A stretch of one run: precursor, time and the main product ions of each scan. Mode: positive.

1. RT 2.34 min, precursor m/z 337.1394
Ion m/z:
74.0970; 159.0804; 173.0955; 185.0951; 201.0907; 203.0699; 213.0909; 245.0816; 273.1154; 287.1019; 291.1315; 305.1122; 319.1267; 337.1370
INTENSITY:
18; 15; 21; 20; 15; 15; 15; 16; 17; 19; 19; 28; 37; 100

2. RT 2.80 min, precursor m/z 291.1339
Ion m/z:
145.1009; 157.1010; 171.0798; 173.0963; 185.0959; 189.0905; 199.0746; 201.0906; 217.0861; 245.1165; 246.1114; 263.1376; 273.1208; 291.1325
INTENSITY:
10; 13; 11; 14; 11; 10; 11; 11; 12; 16; 13; 12; 18; 100

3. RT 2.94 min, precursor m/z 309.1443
Ion m/z:
74.0971; 124.0757; 159.0806; 175.0750; 189.0901; 203.0701; 203.1068; 217.0846; 217.8072; 245.1152; 263.0941; 263.1378; 291.1320; 309.1432
INTENSITY:
25; 32; 27; 27; 32; 26; 23; 31; 42; 31; 24; 40; 49; 100

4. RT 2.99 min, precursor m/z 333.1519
Ion m/z:
74.0970; 157.1008; 173.0956; 197.0950; 199.0738; 199.1109; 213.0898; 215.1056; 227.1052; 241.1214; 287.0914; 287.1298; 315.1281; 333.1477
INTENSITY:
11; 7; 6; 8; 7; 7; 8; 7; 8; 9; 6; 9; 8; 100

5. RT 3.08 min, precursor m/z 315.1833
Ion m/z:
74.0970; 81.0703; 93.0700; 100.0757; 130.0417; 145.1010; 169.1009; 177.0906; 205.0857; 241.1212; 269.1161; 279.2058; 297.1722; 315.1797
INTENSITY:
23; 10; 13; 17; 12; 11; 13; 10; 11; 12; 11; 22; 17; 100

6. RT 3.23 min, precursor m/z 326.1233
Ion m/z:
74.0970; 89.0602; 133.0859; 175.1113; 218.2060; 234.1130; 248.0916; 262.1092; 266.1020; 280.1183; 281.1018; 290.1030; 308.1126; 326.1197
INTENSITY:
100; 60; 29; 19; 38; 24; 26; 32; 22; 33; 54; 25; 42; 50

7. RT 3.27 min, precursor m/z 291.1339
Ion m/z:
124.0759; 159.1172; 162.0910; 200.1066; 202.1224; 203.1055; 228.1016; 230.1183; 245.1289; 246.1124; 248.1281; 273.1233; 274.1075; 291.1328
INTENSITY:
9; 8; 8; 11; 8; 8; 16; 11; 100; 22; 8; 44; 29; 52

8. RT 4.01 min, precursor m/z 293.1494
Ion m/z:
119.0854; 124.0758; 145.1014; 159.0804; 159.1166; 173.0960; 187.1120; 192.1008; 201.0906; 229.1225; 247.1448; 248.1278; 275.1330; 293.1476
INTENSITY:
17; 77; 21; 17; 24; 23; 21; 20; 21; 19; 100; 28; 20; 90

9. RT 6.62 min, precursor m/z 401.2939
Ion m/z:
74.0970; 75.1003; 81.0702; 157.1005; 161.0957; 169.1004; 183.1619; 185.0969; 218.8914; 229.1194; 279.1736; 295.1673; 337.1789; 355.1916
INTENSITY:
100; 4; 4; 4; 3; 4; 10; 4; 12; 4; 3; 4; 4; 5

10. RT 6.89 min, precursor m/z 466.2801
Ion m/z:
57.0707; 74.0970; 303.3271
INTENSITY:
10; 100; 3

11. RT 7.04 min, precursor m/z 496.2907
Ion m/z:
57.0706; 74.0970; 218.1509; 303.3183
INTENSITY:
12; 100; 12; 2

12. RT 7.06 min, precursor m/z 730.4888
Ion m/z:
57.0706; 74.0970; 101.9481; 136.8577; 147.1858; 159.9495; 183.1622; 185.1589; 226.1876; 292.2261
INTENSITY:
4; 100; 3; 3; 13; 4; 95; 18; 3; 7

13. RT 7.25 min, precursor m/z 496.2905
Ion m/z:
57.0705; 74.0970; 217.0383; 303.3301
INTENSITY:
10; 100; 17; 4

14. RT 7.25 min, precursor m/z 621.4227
Ion m/z:
74.0970; 75.1005; 115.1277; 147.1855; 183.1622; 185.1590; 256.1099
INTENSITY:
100; 2; 2; 11; 40; 10; 2

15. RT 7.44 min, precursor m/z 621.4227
Ion m/z:
57.0703; 74.0970; 75.1001; 147.1850; 183.1624; 185.1589; 351.3242; 501.9190
INTENSITY:
3; 100; 2; 8; 41; 11; 2; 3

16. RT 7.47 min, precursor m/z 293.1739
Ion m/z:
81.0703; 90.0319; 91.0397; 119.0855; 145.1013; 157.0738; 158.0816; 159.1167; 160.1333; 173.1330; 222.9249; 226.1316; 275.1652; 293.1744
INTENSITY:
4; 16; 100; 4; 5; 4; 38; 4; 5; 4; 4; 5; 4; 55

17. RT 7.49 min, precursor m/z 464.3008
Ion m/z:
57.0706; 74.0970; 303.3234
INTENSITY:
10; 100; 4

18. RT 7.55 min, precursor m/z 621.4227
Ion m/z:
57.0704; 74.0970; 96.8851; 147.1854; 183.1623; 185.1593; 197.9258; 218.2539
INTENSITY:
3; 100; 2; 9; 55; 12; 2; 11

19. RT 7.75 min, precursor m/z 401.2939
Ion m/z:
57.9366; 74.0970; 81.0705; 95.0500; 112.0924; 145.1017; 147.1852; 183.1621; 195.0266; 219.1442
INTENSITY:
3; 100; 5; 2; 3; 4; 6; 10; 3; 15

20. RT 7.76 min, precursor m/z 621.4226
Ion m/z:
57.0705; 74.0970; 147.1855; 183.1621; 185.1587; 219.8142; 222.8410; 222.8624; 528.2026
INTENSITY:
3; 100; 11; 50; 13; 3; 5; 3; 2

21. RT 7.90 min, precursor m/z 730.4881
Ion m/z:
57.0704; 74.0970; 147.1856; 183.1623; 185.1595; 195.1991; 222.2767; 292.2293; 401.2871
INTENSITY:
3; 100; 11; 78; 13; 2; 2; 3; 2

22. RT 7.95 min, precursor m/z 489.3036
Ion m/z:
55.0551; 57.0705; 74.0971; 75.1002; 108.0384; 117.0183; 217.7745; 303.3152; 305.9358; 333.2763; 429.2816; 489.3040
INTENSITY:
3; 4; 23; 4; 3; 3; 15; 4; 3; 3; 4; 100

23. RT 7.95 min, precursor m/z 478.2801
Ion m/z:
57.0705; 74.0970; 224.9014; 413.8743
INTENSITY:
10; 100; 3; 3

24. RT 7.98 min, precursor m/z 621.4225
Ion m/z:
57.0704; 74.0970; 75.0998; 147.1856; 183.1623; 185.1590; 303.3151; 430.7828; 496.4420
INTENSITY:
3; 100; 2; 8; 45; 10; 3; 2; 2

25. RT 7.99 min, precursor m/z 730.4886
Ion m/z:
53.9227; 74.0970; 147.1858; 183.1623; 185.1595; 250.9392; 264.8116; 292.2262; 303.3361; 401.2946; 497.3757; 656.5991
INTENSITY:
2; 100; 13; 87; 18; 3; 2; 6; 5; 3; 3; 3

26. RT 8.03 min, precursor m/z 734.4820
Ion m/z:
74.0970; 147.1854; 183.1620; 185.1592; 223.1178; 225.0348; 225.0562; 311.0209; 455.0868
INTENSITY:
100; 12; 39; 39; 5; 5; 5; 5; 5

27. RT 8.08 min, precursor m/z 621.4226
Ion m/z:
57.0705; 74.0970; 120.9866; 147.1856; 161.1314; 183.1622; 185.1593; 222.9540; 332.2792; 445.8716; 458.8540; 533.6512
INTENSITY:
4; 100; 2; 7; 3; 44; 10; 5; 3; 2; 3; 2

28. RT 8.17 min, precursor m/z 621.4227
Ion m/z:
74.0970; 106.9345; 147.1854; 159.9955; 183.1623; 185.1594; 260.2659; 303.3379; 554.3169; 621.4178
INTENSITY:
100; 2; 8; 2; 45; 12; 2; 4; 2; 24

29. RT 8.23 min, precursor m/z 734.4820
Ion m/z:
74.0970; 97.9795; 147.1854; 183.1621; 185.1597; 195.1445; 221.2256; 290.7360; 294.2253; 695.3776
INTENSITY:
100; 5; 13; 36; 35; 4; 15; 5; 6; 5

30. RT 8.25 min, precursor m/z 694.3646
Ion m/z:
57.0708; 74.0970; 169.1159; 173.7971; 181.0594; 217.0347; 303.3394; 355.7361; 531.3643; 581.3445
INTENSITY:
9; 100; 7; 7; 7; 54; 14; 6; 7; 7

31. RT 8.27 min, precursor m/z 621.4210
Ion m/z:
57.0706; 69.0449; 74.0970; 75.1002; 147.1859; 183.1621; 185.1588; 220.0144; 336.2526; 621.4182
INTENSITY:
4; 3; 100; 3; 8; 41; 10; 7; 2; 94

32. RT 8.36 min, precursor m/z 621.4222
Ion m/z:
72.9708; 74.0971; 147.1857; 183.1624; 185.1596; 303.3203; 621.4207
INTENSITY:
2; 100; 9; 49; 9; 3; 24

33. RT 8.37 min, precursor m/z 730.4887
Ion m/z:
74.0970; 147.1860; 183.1624; 185.1592; 219.1559; 292.2262; 303.3327; 446.8612; 469.8968
INTENSITY:
100; 10; 75; 15; 9; 4; 4; 2; 2

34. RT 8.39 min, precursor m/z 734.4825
Ion m/z:
74.0970; 147.1856; 183.1622; 185.1595
INTENSITY:
100; 10; 52; 36

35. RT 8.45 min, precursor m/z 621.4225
Ion m/z:
57.0707; 74.0971; 95.0818; 147.0188; 147.1855; 183.1624; 185.1603; 303.3214; 407.8412
INTENSITY:
3; 100; 2; 2; 8; 44; 12; 3; 3

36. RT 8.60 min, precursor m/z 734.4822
Ion m/z:
51.9488; 74.0970; 89.9240; 147.1849; 183.1624; 185.1586; 222.1697; 266.0339; 273.9056; 300.6938; 497.8090; 610.2177
INTENSITY:
4; 100; 4; 8; 36; 30; 9; 4; 4; 5; 5; 5

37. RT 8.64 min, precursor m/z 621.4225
Ion m/z:
57.0708; 74.0970; 83.9220; 147.1857; 183.1623; 185.1599
INTENSITY:
4; 100; 2; 9; 41; 11

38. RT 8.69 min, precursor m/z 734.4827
Ion m/z:
74.0970; 113.1283; 147.1856; 158.8184; 183.1620; 185.1593; 294.9057; 303.3132; 303.3486
INTENSITY:
100; 5; 6; 4; 39; 38; 4; 6; 5

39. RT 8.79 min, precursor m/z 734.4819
Ion m/z:
74.0970; 75.1004; 80.9567; 90.0634; 146.0222; 147.1851; 183.1620; 185.1593; 217.8894; 294.2237; 303.3443; 630.5469
INTENSITY:
100; 5; 4; 4; 4; 14; 40; 45; 30; 5; 6; 4

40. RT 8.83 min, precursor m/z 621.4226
Ion m/z:
74.0970; 80.8769; 147.1854; 183.1623; 185.1592; 217.7632; 277.3070; 303.3192; 528.6180; 553.6440; 612.8805
INTENSITY:
100; 2; 9; 44; 10; 17; 3; 4; 2; 3; 2

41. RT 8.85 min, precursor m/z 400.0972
Ion m/z:
57.0704; 74.0970; 222.8627; 222.8853
INTENSITY:
11; 100; 12; 8

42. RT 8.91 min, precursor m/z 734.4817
Ion m/z:
57.0706; 71.9767; 74.0970; 133.9529; 147.1853; 183.1623; 185.1593; 303.3412; 681.7301
INTENSITY:
6; 4; 100; 4; 10; 41; 44; 5; 4

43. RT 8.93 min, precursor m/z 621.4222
Ion m/z:
74.0970; 75.1001; 147.1853; 183.1624; 185.1598; 303.3279; 384.7186; 481.1738; 522.9127; 542.6887
INTENSITY:
100; 2; 8; 50; 12; 2; 2; 2; 3; 2

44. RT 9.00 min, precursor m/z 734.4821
Ion m/z:
74.0971; 147.1855; 172.9375; 183.1623; 185.1591; 225.7528; 237.8811; 303.3372; 594.4719; 635.4162
INTENSITY:
100; 12; 4; 49; 41; 4; 4; 7; 6; 6

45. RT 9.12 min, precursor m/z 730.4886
Ion m/z:
74.0970; 145.9086; 147.1853; 183.1622; 184.1655; 185.1592; 217.0144; 292.2280; 303.3183; 403.2941
INTENSITY:
100; 2; 12; 87; 3; 16; 19; 5; 4; 2

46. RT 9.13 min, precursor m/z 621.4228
Ion m/z:
57.0707; 74.0970; 147.1858; 183.1622; 185.1595; 221.0220; 303.3221; 319.0463
INTENSITY:
3; 100; 11; 54; 12; 7; 3; 2

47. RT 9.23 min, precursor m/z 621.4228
Ion m/z:
72.9554; 74.0970; 147.1851; 183.1622; 185.1595; 222.2780; 346.8534; 508.3373
INTENSITY:
3; 100; 11; 56; 18; 6; 3; 3

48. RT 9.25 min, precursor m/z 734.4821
Ion m/z:
57.0707; 74.0970; 147.1855; 183.1627; 185.1589; 219.8945
INTENSITY:
5; 100; 8; 37; 38; 15

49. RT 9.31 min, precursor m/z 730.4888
Ion m/z:
57.0707; 74.0970; 147.1855; 183.1623; 185.1599; 220.1297; 279.0524; 292.2269; 294.2243; 401.2952; 565.0687; 601.0693
INTENSITY:
4; 100; 15; 99; 20; 6; 2; 4; 4; 3; 2; 2

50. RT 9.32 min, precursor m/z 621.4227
Ion m/z:
74.0970; 147.1854; 183.1622; 185.1591; 269.1111; 438.8701; 598.9327
INTENSITY:
100; 7; 46; 14; 2; 2; 2

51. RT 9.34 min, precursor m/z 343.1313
Ion m/z:
57.0706; 67.0546; 77.0058; 86.9790; 95.0160; 95.0858; 109.1016; 110.1163; 135.0449; 145.8276; 157.1010; 227.1069; 303.3216; 343.1307
INTENSITY:
9; 8; 7; 6; 15; 9; 6; 6; 8; 6; 6; 6; 8; 100

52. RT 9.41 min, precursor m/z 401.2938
Ion m/z:
74.0970; 79.9703; 80.9482; 109.1014; 135.0798; 147.1157; 147.1847; 150.0582; 159.1178; 173.1328; 183.1624; 196.1687; 222.0968; 343.1311
INTENSITY:
100; 2; 4; 2; 2; 3; 4; 2; 3; 3; 11; 7; 5; 14

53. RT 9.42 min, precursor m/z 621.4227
Ion m/z:
57.0704; 74.0970; 75.1000; 147.1852; 183.1621; 185.1588; 221.9252; 233.0967; 303.3306; 371.3051; 506.9056; 578.7092
INTENSITY:
3; 100; 2; 8; 49; 11; 5; 2; 3; 2; 2; 2

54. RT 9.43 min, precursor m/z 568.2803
Ion m/z:
57.0706; 74.0970; 83.0499; 127.0156; 181.0260; 184.0741; 221.7617; 313.1201; 369.1828; 439.1261; 495.1900
INTENSITY:
11; 100; 5; 3; 8; 3; 4; 5; 6; 8; 13

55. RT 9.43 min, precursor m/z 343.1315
Ion m/z:
54.0469; 69.0704; 74.0968; 95.0164; 95.0857; 103.9975; 143.0849; 160.0554; 299.7542; 303.3383; 343.1314
INTENSITY:
5; 5; 7; 15; 8; 5; 6; 5; 4; 12; 100

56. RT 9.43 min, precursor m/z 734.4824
Ion m/z:
56.0090; 74.0971; 85.9770; 128.1517; 129.1194; 147.1857; 183.1625; 185.1595; 263.0585; 294.2242; 303.3378; 315.1596
INTENSITY:
5; 100; 5; 4; 5; 10; 40; 45; 5; 7; 10; 6

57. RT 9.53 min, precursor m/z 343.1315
Ion m/z:
57.0705; 67.0547; 74.0969; 93.0702; 95.0858; 107.0859; 112.0875; 121.0650; 133.1018; 171.1158; 220.1308; 269.1551; 303.3282; 343.1313
INTENSITY:
5; 4; 10; 5; 8; 5; 4; 12; 5; 4; 12; 4; 4; 100

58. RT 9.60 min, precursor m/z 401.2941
Ion m/z:
55.9030; 57.0705; 74.0970; 80.9481; 121.0648; 135.0805; 147.1853; 183.1620; 224.7869; 282.2778; 343.1310
INTENSITY:
2; 6; 100; 5; 4; 3; 5; 13; 3; 3; 14

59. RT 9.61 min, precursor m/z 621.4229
Ion m/z:
74.0971; 147.1848; 183.1624; 185.1594; 219.7433; 219.7688; 303.3306; 621.4160
INTENSITY:
100; 10; 48; 13; 4; 6; 3; 6

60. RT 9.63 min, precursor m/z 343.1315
Ion m/z:
71.9864; 74.0970; 81.0702; 95.0164; 109.1014; 119.0857; 131.0491; 136.1479; 279.0912; 343.1311
INTENSITY:
5; 13; 13; 8; 6; 9; 7; 5; 6; 100

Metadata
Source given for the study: environmental samples
Mass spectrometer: Q Exactive
Preparation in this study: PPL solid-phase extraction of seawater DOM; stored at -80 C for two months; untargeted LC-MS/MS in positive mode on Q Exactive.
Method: LC-MS/MS positive mode, Q Exactive
Material: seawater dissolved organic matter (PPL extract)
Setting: shipboard incubation experiment
Dataset: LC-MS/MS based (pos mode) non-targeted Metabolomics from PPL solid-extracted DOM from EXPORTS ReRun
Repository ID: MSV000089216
